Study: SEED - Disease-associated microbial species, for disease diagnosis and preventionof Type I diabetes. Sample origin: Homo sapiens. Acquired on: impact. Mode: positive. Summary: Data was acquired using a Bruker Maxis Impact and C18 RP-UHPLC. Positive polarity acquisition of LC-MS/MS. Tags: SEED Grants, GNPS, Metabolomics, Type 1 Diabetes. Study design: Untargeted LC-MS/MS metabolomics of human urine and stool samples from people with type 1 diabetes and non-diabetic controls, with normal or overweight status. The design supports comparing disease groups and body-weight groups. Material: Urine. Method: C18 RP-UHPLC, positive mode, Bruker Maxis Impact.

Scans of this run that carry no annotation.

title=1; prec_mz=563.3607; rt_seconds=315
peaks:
563.362 <100.0%>
561.327 <19.9%>
560.320 <2.7%>
505.303 <1.6%>
447.264 <2.4%>
397.215 <1.2%>
353.091 <1.7%>
323.174 <1.4%>
261.107 <1.7%>
251.119 <1.5%>
227.123 <4.0%>
213.107 <1.7%>
189.107 <1.5%>
125.093 <1.7%>

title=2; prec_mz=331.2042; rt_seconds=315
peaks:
245.066 <18.4%>
189.109 <27.1%>
171.098 <20.3%>
165.053 <18.7%>
153.087 <22.8%>
149.057 <100.0%>
135.076 <15.1%>
125.093 <62.3%>
125.056 <15.9%>
121.100 <22.3%>
107.083 <35.5%>
105.031 <29.8%>
97.099 <26.9%>
95.084 <24.7%>

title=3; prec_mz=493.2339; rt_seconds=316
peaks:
493.232 <100.0%>
491.333 <4.8%>
491.285 <24.1%>
491.255 <24.0%>
490.331 <5.1%>
490.275 <6.2%>
490.244 <5.6%>
474.311 <2.6%>
305.131 <3.1%>
263.077 <2.5%>
249.106 <4.9%>
233.075 <2.6%>
167.065 <4.0%>
125.093 <2.6%>

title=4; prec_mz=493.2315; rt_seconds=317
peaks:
493.232 <100.0%>
491.283 <17.4%>
491.254 <23.3%>
490.332 <3.3%>
490.275 <4.9%>
335.178 <2.2%>
319.184 <2.0%>
305.128 <2.3%>
263.074 <2.7%>
249.105 <3.8%>
233.074 <2.6%>
167.065 <3.9%>
125.094 <2.8%>
123.079 <2.4%>

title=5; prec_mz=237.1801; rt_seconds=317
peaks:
181.051 <6.4%>
163.072 <30.0%>
151.109 <13.3%>
149.055 <8.3%>
149.009 <8.2%>
133.098 <10.1%>
130.999 <6.0%>
123.090 <7.2%>
110.079 <8.6%>
107.080 <6.7%>
105.067 <13.9%>
105.032 <100.0%>
81.068 <6.3%>
77.038 <8.3%>

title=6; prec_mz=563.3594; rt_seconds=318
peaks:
563.360 <100.0%>
561.329 <30.3%>
560.378 <1.9%>
560.319 <4.6%>
505.306 <1.9%>
447.262 <2.8%>
323.175 <2.8%>
261.108 <3.3%>
251.122 <2.1%>
227.125 <4.3%>
189.108 <2.4%>
171.100 <2.0%>
165.087 <1.8%>
125.094 <3.0%>

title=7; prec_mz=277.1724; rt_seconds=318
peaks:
277.172 <100.0%>
252.958 <4.6%>
245.065 <3.6%>
234.947 <12.7%>
198.931 <2.8%>
149.022 <6.6%>
147.111 <2.7%>
133.098 <2.8%>
119.083 <3.5%>
109.099 <2.5%>
105.069 <2.8%>
95.084 <10.8%>
93.067 <4.9%>
81.069 <2.6%>

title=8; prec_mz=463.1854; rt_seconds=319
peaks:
463.186 <100.0%>
461.331 <5.0%>
461.276 <6.7%>
461.244 <10.1%>
460.334 <2.5%>
460.296 <1.9%>
460.233 <2.0%>
446.324 <2.5%>
443.315 <1.4%>
348.108 <4.9%>
347.103 <16.9%>
243.083 <2.0%>
233.072 <3.8%>
143.104 <1.4%>

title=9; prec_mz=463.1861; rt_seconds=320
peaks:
463.186 <100.0%>
461.331 <6.1%>
461.281 <6.9%>
461.242 <10.0%>
460.327 <3.5%>
460.262 <2.3%>
362.264 <2.4%>
348.106 <4.7%>
347.104 <19.1%>
261.106 <1.8%>
255.155 <1.8%>
243.079 <5.4%>
233.075 <3.9%>
170.116 <2.3%>

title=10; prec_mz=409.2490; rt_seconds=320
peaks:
409.249 <100.0%>
407.321 <4.0%>
407.284 <5.6%>
407.233 <24.0%>
406.292 <4.0%>
391.323 <3.2%>
389.301 <2.7%>
296.254 <3.6%>
269.129 <3.5%>
263.076 <3.7%>
247.083 <3.5%>
133.098 <2.8%>
114.063 <16.9%>
93.069 <2.8%>

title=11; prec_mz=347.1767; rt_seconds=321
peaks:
347.177 <100.0%>
345.255 <22.8%>
345.197 <37.3%>
345.161 <24.1%>
331.263 <24.6%>
330.277 <22.1%>
328.258 <28.8%>
285.194 <33.9%>
245.062 <22.5%>
131.082 <23.5%>
123.079 <21.4%>
122.093 <26.3%>
107.084 <23.8%>
95.084 <30.0%>

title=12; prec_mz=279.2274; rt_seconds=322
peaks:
277.173 <100.0%>
217.069 <11.5%>
201.042 <10.2%>
149.018 <17.1%>
135.113 <10.4%>
135.078 <12.1%>
131.084 <13.8%>
121.097 <14.4%>
109.100 <16.1%>
107.084 <23.5%>
95.083 <21.2%>
93.068 <12.2%>
91.052 <12.5%>
81.069 <21.0%>
